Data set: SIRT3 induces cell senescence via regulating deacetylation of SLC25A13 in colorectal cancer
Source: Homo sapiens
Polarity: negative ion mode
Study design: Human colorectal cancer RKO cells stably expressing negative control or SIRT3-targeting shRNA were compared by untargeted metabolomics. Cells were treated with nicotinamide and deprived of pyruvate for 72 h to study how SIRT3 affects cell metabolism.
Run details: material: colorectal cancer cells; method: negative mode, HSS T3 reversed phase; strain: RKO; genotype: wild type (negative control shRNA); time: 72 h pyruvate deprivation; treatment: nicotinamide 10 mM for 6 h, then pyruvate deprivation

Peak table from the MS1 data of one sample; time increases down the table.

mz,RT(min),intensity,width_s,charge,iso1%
322.883,1.08,5.5e5,10,-,-
266.922,1.08,5.4e5,10,-,-
344.777,1.08,5.1e5,10,-,-
136.861,1.08,5.1e5,8,-,-
324.761,1.08,4.5e5,15,-,-
410.818,1.08,4.4e5,10,-,-
510.713,1.08,4.2e5,7,-,-
345.826,1.08,4.0e5,10,-,-
412.784,1.08,3.9e5,9,-,-
307.032,1.08,3.8e5,5,-,-
504.842,1.08,3.7e5,5,-,-
344.928,1.08,3.7e5,7,-,-
334.794,1.08,3.7e5,8,-,-
392.752,1.08,3.6e5,14,-,-
290.812,1.08,3.6e5,11,-,-
371.001,1.08,3.6e5,7,-,-
532.743,1.08,3.5e5,7,-,-
570.716,1.08,3.4e5,9,-,-
301.051,1.08,3.3e5,5,-,-
387.008,1.08,3.3e5,6,-,-
494.896,1.08,3.2e5,8,-,-
80.915,1.08,3.2e5,17,-,-
476.782,1.08,3.1e5,6,-,-
309.849,1.08,2.4e5,8,-,-
358.031,1.08,2.4e5,6,-,-
506.672,1.08,2.2e5,5,-,-
92.955,1.08,1.8e5,7,-,-
273.873,1.09,1.2e6,11,-,-
384.884,1.09,6.7e5,10,-,-
282.961,1.09,6.5e5,14,-,-
436.938,1.09,6.1e5,10,-,-
508.717,1.09,5.4e5,11,-,-
94.921,1.09,4.7e5,7,-,-
506.719,1.09,4.6e5,8,-,-
446.717,1.09,4.5e5,11,-,-
412.737,1.09,4.5e5,7,-,-
241.010,1.09,4.5e5,14,-,-
446.884,1.09,4.2e5,9,-,-
406.777,1.09,3.8e5,12,-,-
318.875,1.09,3.8e5,6,-,-
166.859,1.09,3.7e5,9,-,-
278.857,1.09,3.6e5,10,-,-
468.776,1.09,3.6e5,7,-,-
448.714,1.09,3.4e5,7,-,-
416.826,1.09,3.2e5,7,-,-
324.880,1.09,3.1e5,12,-,-
572.761,1.09,2.8e5,9,-,-
186.864,1.09,2.7e5,14,-,-
334.061,1.09,2.7e5,10,-,-
437.886,1.09,2.6e5,8,-,-
393.831,1.09,2.2e5,7,-,-
251.988,1.09,1.6e5,15,-,-
326.925,1.11,1.9e6,12,-,-
264.925,1.11,1.4e6,13,-,-
350.815,1.11,4.8e5,10,-,-
244.940,1.11,4.2e5,13,-,-
80.961,1.11,3.7e5,12,-,-
347.823,1.11,3.6e5,7,-,-
275.870,1.11,3.1e5,13,-,-
224.818,1.11,2.3e5,5,-,-
350.029,1.11,2.2e5,7,-,-
566.675,1.11,1.9e5,5,-,-
153.867,1.12,9.4e5,11,-,-
424.902,1.12,5.6e5,11,-,-
402.920,1.12,5.5e5,13,-,-
176.835,1.12,4.2e5,15,-,-
156.876,1.12,2.5e5,5,-,-
444.839,1.12,2.5e5,6,-,-
238.047,1.12,2.2e5,5,-,-
174.838,1.14,1.0e6,15,-,-
199.799,1.14,5.1e5,11,-,-
386.714,1.14,4.0e5,14,-,-
294.982,1.14,3.3e5,14,-,-
216.003,1.14,3.3e5,6,-,-
442.842,1.14,3.0e5,9,-,-
444.672,1.14,2.4e5,8,-,-
388.711,1.14,1.6e5,11,-,-
203.797,1.15,6.5e5,22,-,-
162.841,1.15,5.5e5,24,-,-
254.990,1.15,3.1e5,16,-,-
319.810,1.15,2.1e5,15,-,-
168.989,1.15,1.8e5,9,-,-
370.977,1.15,1.8e5,7,-,-
172.841,1.17,1.1e6,17,-,-
286.933,1.17,5.1e5,15,-,-
308.915,1.17,5.0e5,10,-,-
197.797,1.18,4.5e5,19,-,-
246.914,1.18,2.9e5,11,-,-
135.028,1.18,2.9e5,4,-,-
436.964,1.18,2.8e5,10,-,-
366.873,1.18,2.3e5,9,-,-
216.918,1.18,2.1e5,5,-,-
197.716,1.18,2.0e5,15,-,-
181.837,1.18,1.9e5,9,-,-
402.735,1.18,1.8e5,8,-,-
426.034,1.20,4.9e5,20,-,-
224.932,1.20,4.0e5,14,-,-
404.052,1.20,3.6e5,24,-,-
264.951,1.20,1.7e5,9,-,-
508.669,1.20,1.6e5,7,-,-
221.833,1.22,5.6e5,24,-,-
448.016,1.22,3.7e5,12,-,-
164.838,1.23,4.8e5,24,-,-
223.830,1.23,3.9e5,29,-,-
197.816,1.23,3.5e5,11,-,-
188.955,1.23,2.9e5,12,-,-
402.009,1.23,2.5e5,13,-,-
159.843,1.23,2.3e5,15,-,-
197.896,1.23,1.8e5,16,-,-
101.022,1.25,1.4e6,11,-,-
132.966,1.25,2.3e5,7,-,-
166.834,1.25,2.1e5,8,-,-
276.831,1.25,1.9e5,10,-,-
290.087,1.25,1.7e5,7,-,-
129.017,1.26,8.7e5,43,-,-
175.023,1.26,3.9e5,8,-,-
458.946,1.26,3.2e5,22,-,-
480.927,1.26,2.3e5,15,-,-
217.864,1.29,5.0e5,13,-,-
179.840,1.29,4.1e5,21,-,-
386.015,1.29,3.8e5,18,-,-
418.928,1.29,2.6e5,23,-,-
78.917,1.29,1.9e5,8,-,-
112.050,1.29,1.7e5,16,-,-
202.801,1.29,1.6e5,16,-,-
270.911,1.31,4.0e5,20,-,-
469.692,1.31,2.5e5,6,-,-
330.868,1.31,1.9e5,9,-,-
76.010,1.31,1.7e5,11,-,-
339.747,1.31,1.6e5,14,-,-
221.901,1.33,3.7e5,20,-,-
467.695,1.33,3.6e5,9,-,-
310.930,1.33,3.2e5,13,-,-
324.059,1.33,3.2e5,9,-,-
376.046,1.33,2.9e5,11,-,-
208.945,1.33,2.7e5,18,-,-
187.872,1.33,2.7e5,9,-,-
114.054,1.33,2.3e5,16,-,-
350.949,1.33,1.8e5,7,-,-
96.958,1.34,1.8e6,15,-,-
192.968,1.34,7.5e5,12,-,-
274.954,1.34,6.3e5,12,-,-
467.713,1.34,5.1e5,9,-,-
465.698,1.34,3.4e5,9,-,-
471.707,1.34,3.2e5,11,-,-
217.990,1.34,3.0e5,7,-,-
214.950,1.34,2.9e5,9,-,-
250.927,1.34,2.4e5,9,-,-
203.843,1.34,2.1e5,10,-,-
259.875,1.34,1.9e5,9,-,-
328.871,1.34,1.9e5,11,-,-
439.682,1.34,1.8e5,6,-,-
441.679,1.34,1.7e5,7,-,-
146.945,1.34,1.6e5,6,-,-
190.971,1.36,1.8e6,10,-,-
212.953,1.36,9.2e5,11,-,-
215.867,1.36,7.6e5,16,-,-
469.710,1.36,5.4e5,9,-,-
222.914,1.36,2.7e5,16,-,-
465.717,1.36,2.4e5,8,-,-
302.048,1.36,1.9e5,7,-,-
209.832,1.37,8.6e5,22,-,-
420.020,1.37,4.9e5,11,-,-
257.878,1.37,4.3e5,9,-,-
289.017,1.37,3.7e5,8,-,-
368.998,1.37,3.5e5,25,-,-
177.843,1.37,3.4e5,24,-,-
197.901,1.37,2.7e5,12,-,-
201.000,1.37,2.2e5,6,-,-
135.017,1.37,2.0e5,9,-,-
189.869,1.37,1.9e5,6,-,-
299.098,1.37,1.8e5,7,-,-
360.969,1.39,1.1e6,32,1,12
380.002,1.39,8.9e5,8,-,-
118.997,1.39,5.1e5,15,-,-
225.896,1.39,4.0e5,12,-,-
210.961,1.39,2.8e5,6,-,-
381.999,1.39,2.8e5,7,-,-
488.983,1.39,2.7e5,6,-,-
283.901,1.39,2.5e5,20,-,-
428.980,1.39,2.1e5,7,-,-
326.095,1.39,1.9e5,13,-,-
399.008,1.39,1.8e5,15,-,-
429.056,1.40,9.7e5,8,1,15
273.826,1.40,7.4e5,8,-,-
112.979,1.40,5.8e5,5,-,-
268.959,1.40,5.4e5,9,-,-
257.006,1.40,5.0e5,8,-,-
339.991,1.40,4.7e5,30,1,35
246.977,1.40,4.6e5,9,-,-
212.031,1.40,3.9e5,9,-,-
170.942,1.40,3.8e5,9,-,-
277.820,1.40,3.2e5,5,-,-
442.002,1.40,3.0e5,8,-,-
112.978,1.40,2.7e5,7,-,-
431.024,1.40,2.5e5,8,-,-
180.971,1.40,2.2e5,5,-,-
437.960,1.40,1.9e5,8,-,-
231.862,1.40,1.8e5,10,-,-
248.974,1.40,1.6e5,9,-,-
